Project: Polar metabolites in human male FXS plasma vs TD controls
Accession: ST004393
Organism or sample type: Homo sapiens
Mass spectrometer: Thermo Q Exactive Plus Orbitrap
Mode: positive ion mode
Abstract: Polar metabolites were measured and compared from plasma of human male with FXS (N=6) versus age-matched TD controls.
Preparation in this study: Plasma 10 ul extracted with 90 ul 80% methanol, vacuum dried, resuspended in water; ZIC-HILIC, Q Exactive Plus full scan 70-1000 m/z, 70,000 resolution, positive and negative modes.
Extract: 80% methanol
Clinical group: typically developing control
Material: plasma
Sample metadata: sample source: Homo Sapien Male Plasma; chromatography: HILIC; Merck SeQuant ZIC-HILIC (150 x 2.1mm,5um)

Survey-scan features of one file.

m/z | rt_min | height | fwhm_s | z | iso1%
218.984 | 13.74 | 6.9e4 | 156 | - | -
388.341 | 13.74 | 5.5e4 | 58 | - | -
140.126 | 13.74 | 5.3e4 | 48 | - | -
206.025 | 13.74 | 5.2e4 | 12 | - | -
148.108 | 13.74 | 4.8e4 | 38 | - | -
127.087 | 13.76 | 5.5e5 | 29 | - | -
168.065 | 13.76 | 5.3e4 | 10 | - | -
133.079 | 13.76 | 4.6e4 | 29 | - | -
150.112 | 13.76 | 4.2e4 | 25 | - | -
101.116 | 13.76 | 3.7e4 | 10 | - | -
119.085 | 13.78 | 8.3e4 | 12 | - | -
118.091 | 13.78 | 6.5e4 | 26 | - | -
908.992 | 13.78 | 5.5e4 | 14 | - | -
97.040 | 13.78 | 3.8e4 | 7 | - | -
127.050 | 13.81 | 4.6e4 | 23 | - | -
966.495 | 13.83 | 1.5e5 | 23 | - | -
139.106 | 13.83 | 6.4e4 | 126 | - | -
170.081 | 13.83 | 5.2e4 | 57 | - | -
204.087 | 13.83 | 4.2e4 | 33 | - | -
96.958 | 13.86 | 6.2e4 | 90 | - | -
222.112 | 13.86 | 5.4e4 | 43 | - | -
231.181 | 13.86 | 5.0e4 | 14 | - | -
87.056 | 13.86 | 4.3e4 | 13 | - | -
89.073 | 13.88 | 5.7e4 | 64 | - | -
142.106 | 13.88 | 4.6e4 | 58 | - | -
141.121 | 13.88 | 4.6e4 | 16 | - | -
100.051 | 13.88 | 4.4e4 | 17 | - | -
188.092 | 13.88 | 4.4e4 | 55 | - | -
959.325 | 13.93 | 2.0e5 | 16 | - | -
908.836 | 13.93 | 6.8e4 | 9 | - | -
230.139 | 13.93 | 4.8e4 | 19 | - | -
959.269 | 13.95 | 9.4e4 | 19 | - | -
183.113 | 13.95 | 5.6e4 | 72 | - | -
274.092 | 13.95 | 4.6e4 | 29 | - | -
118.091 | 13.98 | 6.2e4 | 7 | - | -
915.574 | 14.00 | 1.2e5 | 9 | - | -
182.092 | 14.00 | 4.3e4 | 20 | - | -
966.439 | 14.03 | 1.4e5 | 51 | - | -
88.073 | 14.03 | 9.4e4 | 165 | - | -
959.548 | 14.03 | 9.1e4 | 17 | - | -
82.066 | 14.03 | 4.3e4 | 12 | - | -
127.087 | 14.05 | 5.3e5 | 6 | - | -
199.108 | 14.05 | 5.5e4 | 96 | - | -
317.934 | 14.05 | 4.4e4 | 28 | - | -
915.522 | 14.05 | 4.3e4 | 13 | - | -
136.076 | 14.05 | 4.2e4 | 12 | - | -
119.086 | 14.07 | 8.5e4 | 16 | - | -
316.189 | 14.07 | 6.0e4 | 43 | - | -
74.099 | 14.07 | 4.8e4 | 17 | - | -
148.108 | 14.07 | 4.4e4 | 10 | - | -
966.663 | 14.10 | 1.3e5 | 13 | - | -
118.091 | 14.10 | 6.2e4 | 10 | - | -
156.990 | 14.10 | 5.3e4 | 19 | - | -
239.148 | 14.10 | 5.0e4 | 49 | - | -
278.903 | 14.10 | 4.6e4 | 26 | - | -
114.078 | 14.10 | 4.6e4 | 39 | - | -
966.607 | 14.12 | 7.8e4 | 14 | - | -
909.101 | 14.12 | 6.6e4 | 14 | - | -
140.082 | 14.12 | 5.3e4 | 81 | - | -
126.103 | 14.15 | 2.8e5 | 26 | - | -
134.117 | 14.15 | 5.1e4 | 93 | - | -
334.960 | 14.15 | 4.9e4 | 22 | - | -
129.139 | 14.15 | 4.9e4 | 38 | - | -
151.061 | 14.15 | 3.8e4 | 16 | - | -
915.680 | 14.17 | 1.2e5 | 16 | - | -
204.087 | 14.17 | 4.0e4 | 7 | - | -
966.549 | 14.19 | 1.3e5 | 28 | - | -
100.051 | 14.22 | 5.7e4 | 12 | - | -
168.113 | 14.22 | 5.2e4 | 12 | - | -
112.112 | 14.22 | 4.7e4 | 12 | - | -
915.733 | 14.24 | 9.8e4 | 23 | - | -
225.144 | 14.24 | 5.3e4 | 77 | - | -
278.995 | 14.24 | 4.4e4 | 9 | - | -
128.107 | 14.24 | 4.2e4 | 12 | - | -
119.085 | 14.27 | 1.0e5 | 7 | - | -
182.023 | 14.27 | 6.0e4 | 62 | - | -
230.150 | 14.27 | 4.4e4 | 9 | - | -
310.114 | 14.29 | 4.1e4 | 43 | - | -
168.065 | 14.29 | 3.8e4 | 13 | - | -
127.087 | 14.32 | 5.4e5 | 9 | - | -
959.381 | 14.32 | 1.6e5 | 38 | - | -
959.271 | 14.32 | 1.0e5 | 7 | - | -
156.138 | 14.32 | 6.7e4 | 94 | - | -
112.095 | 14.32 | 5.2e4 | 26 | - | -
346.982 | 14.32 | 4.5e4 | 12 | - | -
909.205 | 14.32 | 4.0e4 | 10 | - | -
79.042 | 14.34 | 5.5e4 | 96 | - | -
959.602 | 14.36 | 7.6e4 | 16 | - | -
915.893 | 14.36 | 7.5e4 | 17 | - | -
150.112 | 14.36 | 3.9e4 | 16 | - | -
374.903 | 14.39 | 5.2e4 | 13 | - | -
114.078 | 14.39 | 5.0e4 | 17 | - | -
169.133 | 14.39 | 4.7e4 | 16 | - | -
388.341 | 14.39 | 4.1e4 | 9 | - | -
378.900 | 14.41 | 5.4e4 | 52 | - | -
127.087 | 14.44 | 5.7e5 | 13 | - | -
908.940 | 14.44 | 1.1e5 | 9 | - | -
915.837 | 14.44 | 8.5e4 | 23 | - | -
279.101 | 14.44 | 5.1e4 | 7 | - | -
274.092 | 14.44 | 5.0e4 | 39 | - | -
180.087 | 14.44 | 4.6e4 | 12 | - | -
959.493 | 14.46 | 1.2e5 | 12 | - | -
105.099 | 14.46 | 7.0e4 | 85 | - | -
959.547 | 14.46 | 6.4e4 | 10 | - | -
112.112 | 14.46 | 4.8e4 | 7 | - | -
220.133 | 14.46 | 4.6e4 | 19 | - | -
89.073 | 14.48 | 4.7e4 | 19 | - | -
140.107 | 14.51 | 6.6e4 | 155 | - | -
138.091 | 14.51 | 5.3e4 | 96 | - | -
166.064 | 14.51 | 5.1e4 | 13 | - | -
127.050 | 14.51 | 4.4e4 | 16 | - | -
151.061 | 14.51 | 4.1e4 | 13 | - | -
915.574 | 14.53 | 8.9e4 | 13 | - | -
657.234 | 14.53 | 5.5e4 | 46 | - | -
148.108 | 14.53 | 5.2e4 | 39 | - | -
168.138 | 14.53 | 4.3e4 | 22 | - | -
168.065 | 14.53 | 4.3e4 | 13 | - | -
908.994 | 14.56 | 1.3e5 | 7 | - | -
959.602 | 14.56 | 6.1e4 | 7 | - | -
75.094 | 14.56 | 4.3e4 | 16 | - | -
138.066 | 14.58 | 5.6e4 | 35 | - | -
966.273 | 14.61 | 6.9e4 | 12 | - | -
165.113 | 14.61 | 5.0e4 | 26 | - | -
167.118 | 14.61 | 4.4e4 | 17 | - | -
133.079 | 14.61 | 4.3e4 | 26 | - | -
128.090 | 14.61 | 4.3e4 | 30 | - | -
119.085 | 14.63 | 8.4e4 | 9 | - | -
225.144 | 14.63 | 4.7e4 | 23 | - | -
915.626 | 14.65 | 1.6e5 | 19 | - | -
909.045 | 14.65 | 1.1e5 | 12 | - | -
83.050 | 14.65 | 4.0e4 | 9 | - | -
908.891 | 14.68 | 1.9e5 | 10 | - | -
105.106 | 14.68 | 6.9e4 | 30 | - | -
178.134 | 14.68 | 5.5e4 | 6 | - | -
959.269 | 14.70 | 1.5e5 | 16 | - | -
915.786 | 14.73 | 1.1e5 | 13 | - | -
161.096 | 14.73 | 7.1e4 | 100 | - | -
230.140 | 14.73 | 5.4e4 | 23 | - | -
127.039 | 14.73 | 5.2e4 | 28 | - | -
174.001 | 14.73 | 4.3e4 | 12 | - | -
915.680 | 14.75 | 8.7e4 | 14 | - | -
966.663 | 14.75 | 8.4e4 | 16 | - | -
172.133 | 14.75 | 5.3e4 | 14 | - | -
129.139 | 14.75 | 5.2e4 | 29 | - | -
132.089 | 14.75 | 4.0e4 | 17 | - | -
966.773 | 14.77 | 1.0e5 | 19 | - | -
915.733 | 14.77 | 1.0e5 | 6 | - | -
959.380 | 14.77 | 9.6e4 | 7 | - | -
124.044 | 14.77 | 5.5e4 | 85 | - | -
116.118 | 14.77 | 3.8e4 | 10 | - | -
126.103 | 14.80 | 3.0e5 | 72 | - | -
103.087 | 14.80 | 3.8e4 | 10 | - | -
127.087 | 14.82 | 5.5e5 | 19 | - | -
160.181 | 14.82 | 5.7e4 | 42 | - | -
222.116 | 14.82 | 5.7e4 | 46 | - | -
134.118 | 14.82 | 5.1e4 | 17 | - | -
316.189 | 14.82 | 4.5e4 | 25 | - | -
119.085 | 14.85 | 1.1e5 | 14 | - | -
803.274 | 14.85 | 5.9e4 | 7 | - | -
239.160 | 14.85 | 5.4e4 | 78 | - | -
97.040 | 14.85 | 4.6e4 | 64 | - | -
310.114 | 14.85 | 4.1e4 | 14 | - | -
118.083 | 14.85 | 4.0e4 | 10 | - | -
915.943 | 14.87 | 9.4e4 | 10 | - | -
114.078 | 14.87 | 5.5e4 | 71 | - | -
101.116 | 14.87 | 3.9e4 | 12 | - | -
123.092 | 14.90 | 5.0e4 | 19 | - | -
165.102 | 14.90 | 4.8e4 | 23 | - | -
959.492 | 14.92 | 9.4e4 | 19 | - | -
131.082 | 14.92 | 7.2e4 | 162 | - | -
100.051 | 14.92 | 4.9e4 | 12 | - | -
140.082 | 14.92 | 4.8e4 | 26 | - | -
346.982 | 14.92 | 4.4e4 | 13 | - | -
118.091 | 14.94 | 7.9e4 | 61 | - | -
101.060 | 14.94 | 4.4e4 | 23 | - | -
128.090 | 14.94 | 3.7e4 | 13 | - | -
75.056 | 14.97 | 5.8e4 | 80 | - | -
966.384 | 14.99 | 1.4e5 | 64 | - | -
162.112 | 14.99 | 5.3e4 | 17 | - | -
150.112 | 14.99 | 4.7e4 | 10 | - | -
966.439 | 15.02 | 1.5e5 | 16 | - | -
188.139 | 15.02 | 3.9e4 | 12 | - | -
127.087 | 15.04 | 5.6e5 | 12 | - | -
959.604 | 15.04 | 6.9e4 | 19 | - | -
183.113 | 15.04 | 4.5e4 | 28 | - | -
959.324 | 15.06 | 1.2e5 | 36 | - | -
915.838 | 15.06 | 1.0e5 | 20 | - | -
119.086 | 15.06 | 9.7e4 | 13 | - | -
199.108 | 15.06 | 4.9e4 | 36 | - | -
91.095 | 15.06 | 4.6e4 | 23 | - | -
204.086 | 15.06 | 4.4e4 | 19 | - | -
959.381 | 15.09 | 1.2e5 | 17 | - | -
966.606 | 15.09 | 1.1e5 | 36 | - | -
138.066 | 15.09 | 5.2e4 | 16 | - | -
138.091 | 15.09 | 4.6e4 | 22 | - | -
120.081 | 15.11 | 6.4e4 | 10 | - | -
173.128 | 15.11 | 4.9e4 | 13 | - | -
188.092 | 15.16 | 5.1e4 | 49 | - | -
142.105 | 15.18 | 6.0e4 | 54 | - | -
89.073 | 15.21 | 5.5e4 | 42 | - | -
159.076 | 15.21 | 5.0e4 | 28 | - | -
195.113 | 15.21 | 4.8e4 | 29 | - | -
168.138 | 15.21 | 4.7e4 | 22 | - | -
959.437 | 15.26 | 1.5e5 | 12 | - | -
72.045 | 15.26 | 5.3e4 | 16 | - | -
374.903 | 15.28 | 5.5e4 | 17 | - | -
203.006 | 15.28 | 5.3e4 | 39 | - | -
156.990 | 15.28 | 4.7e4 | 39 | - | -
168.065 | 15.28 | 4.5e4 | 29 | - | -
966.439 | 15.31 | 1.5e5 | 14 | - | -
870.048 | 15.31 | 5.9e4 | 10 | - | -
966.550 | 15.33 | 1.6e5 | 17 | - | -
915.575 | 15.33 | 1.2e5 | 30 | - | -
959.658 | 15.33 | 7.3e4 | 16 | - | -
198.123 | 15.33 | 4.8e4 | 10 | - | -
128.090 | 15.33 | 4.4e4 | 14 | - | -
759.859 | 15.35 | 1.3e5 | 12 | - | -
133.079 | 15.35 | 4.9e4 | 19 | - | -
119.085 | 15.38 | 1.2e5 | 17 | - | -
202.107 | 15.38 | 4.6e4 | 12 | - | -
127.087 | 15.40 | 5.7e5 | 28 | - | -
132.089 | 15.40 | 4.0e4 | 10 | - | -
966.495 | 15.43 | 1.9e5 | 6 | - | -
959.159 | 15.43 | 8.9e4 | 26 | - | -
96.064 | 15.43 | 4.2e4 | 12 | - | -
915.839 | 15.45 | 1.1e5 | 14 | - | -
317.934 | 15.45 | 5.5e4 | 55 | - | -
100.051 | 15.45 | 4.6e4 | 17 | - | -
230.150 | 15.47 | 4.7e4 | 16 | - | -
150.112 | 15.47 | 4.7e4 | 19 | - | -
120.066 | 15.47 | 4.5e4 | 17 | - | -
915.680 | 15.50 | 1.5e5 | 16 | - | -
959.547 | 15.50 | 1.2e5 | 30 | - | -
119.085 | 15.50 | 9.3e4 | 12 | - | -
118.091 | 15.50 | 6.4e4 | 13 | - | -
297.960 | 15.50 | 5.1e4 | 14 | - | -
154.097 | 15.50 | 4.0e4 | 13 | - | -
966.665 | 15.52 | 1.2e5 | 12 | - | -
142.105 | 15.57 | 5.7e4 | 51 | - | -
134.117 | 15.57 | 5.6e4 | 25 | - | -
270.109 | 15.57 | 5.4e4 | 26 | - | -
183.113 | 15.57 | 5.3e4 | 19 | - | -
168.113 | 15.57 | 5.3e4 | 13 | - | -
126.103 | 15.60 | 3.0e5 | 48 | - | -
959.491 | 15.60 | 7.3e4 | 49 | - | -
211.107 | 15.60 | 4.1e4 | 43 | - | -
908.887 | 15.64 | 8.0e4 | 9 | - | -
105.106 | 15.64 | 7.6e4 | 41 | - | -
118.090 | 15.64 | 7.0e4 | 12 | - | -
74.099 | 15.64 | 6.5e4 | 19 | - | -
97.040 | 15.64 | 4.8e4 | 13 | - | -
122.086 | 15.64 | 4.3e4 | 16 | - | -
966.715 | 15.69 | 7.1e4 | 19 | - | -
88.079 | 15.72 | 9.1e4 | 13 | - | -
272.185 | 15.72 | 4.9e4 | 32 | - | -
128.107 | 15.72 | 4.4e4 | 9 | - | -
167.118 | 15.74 | 4.8e4 | 26 | - | -
156.042 | 15.76 | 4.7e4 | 20 | - | -
218.984 | 15.76 | 4.3e4 | 7 | - | -
155.990 | 15.76 | 4.3e4 | 14 | - | -
145.019 | 15.76 | 3.8e4 | 12 | - | -
103.956 | 15.79 | 4.6e4 | 38 | - | -
967.663 | 15.84 | 6.8e4 | 10 | - | -
133.079 | 15.84 | 5.1e4 | 20 | - | -
230.139 | 15.84 | 4.9e4 | 29 | - | -
220.133 | 15.84 | 4.5e4 | 17 | - | -
959.215 | 15.86 | 6.5e4 | 10 | - | -
118.091 | 15.86 | 6.5e4 | 12 | - | -
148.108 | 15.86 | 4.9e4 | 20 | - | -
141.121 | 15.86 | 4.3e4 | 13 | - | -
966.660 | 15.88 | 5.9e4 | 10 | - | -
317.934 | 15.88 | 5.8e4 | 49 | - | -
159.076 | 15.88 | 4.7e4 | 30 | - | -
908.834 | 15.91 | 8.5e4 | 19 | - | -
230.149 | 15.91 | 5.5e4 | 19 | - | -
120.024 | 15.91 | 4.2e4 | 28 | - | -
119.086 | 15.93 | 1.3e5 | 10 | - | -
959.324 | 15.93 | 1.0e5 | 26 | - | -
915.680 | 15.96 | 7.0e4 | 23 | - | -
959.433 | 15.98 | 1.2e5 | 10 | - | -
118.090 | 15.98 | 5.9e4 | 16 | - | -
375.013 | 15.98 | 5.5e4 | 52 | - | -
233.914 | 16.01 | 5.2e4 | 16 | - | -
165.102 | 16.01 | 4.6e4 | 30 | - | -
225.144 | 16.01 | 4.5e4 | 20 | - | -
160.181 | 16.03 | 5.4e4 | 42 | - | -
120.081 | 16.03 | 4.2e4 | 13 | - | -
156.990 | 16.05 | 5.3e4 | 14 | - | -
909.152 | 16.08 | 7.1e4 | 29 | - | -
168.113 | 16.08 | 5.4e4 | 19 | - | -
133.079 | 16.08 | 4.9e4 | 7 | - | -
132.089 | 16.08 | 4.5e4 | 33 | - | -
188.139 | 16.08 | 4.2e4 | 10 | - | -
966.327 | 16.10 | 1.0e5 | 14 | - | -
208.144 | 16.10 | 5.0e4 | 52 | - | -
172.112 | 16.10 | 4.1e4 | 16 | - | -
270.109 | 16.13 | 4.2e4 | 6 | - | -
324.217 | 16.17 | 5.6e4 | 39 | - | -
123.051 | 16.17 | 4.9e4 | 19 | - | -
101.060 | 16.17 | 4.6e4 | 14 | - | -
180.138 | 16.17 | 4.5e4 | 12 | - | -
237.163 | 16.17 | 4.4e4 | 10 | - | -
180.087 | 16.17 | 4.2e4 | 17 | - | -
316.189 | 16.17 | 4.0e4 | 20 | - | -
119.086 | 16.25 | 1.1e5 | 9 | - | -
118.091 | 16.25 | 5.9e4 | 16 | - | -
95.086 | 16.25 | 5.2e4 | 20 | - | -
122.096 | 16.25 | 3.5e4 | 13 | - | -
215.157 | 16.27 | 4.4e4 | 14 | - | -
79.042 | 16.27 | 4.3e4 | 7 | - | -
189.160 | 16.27 | 4.0e4 | 6 | - | -
126.102 | 16.30 | 3.1e5 | 10 | - | -
202.107 | 16.34 | 4.1e4 | 19 | - | -
136.097 | 16.37 | 4.5e4 | 14 | - | -
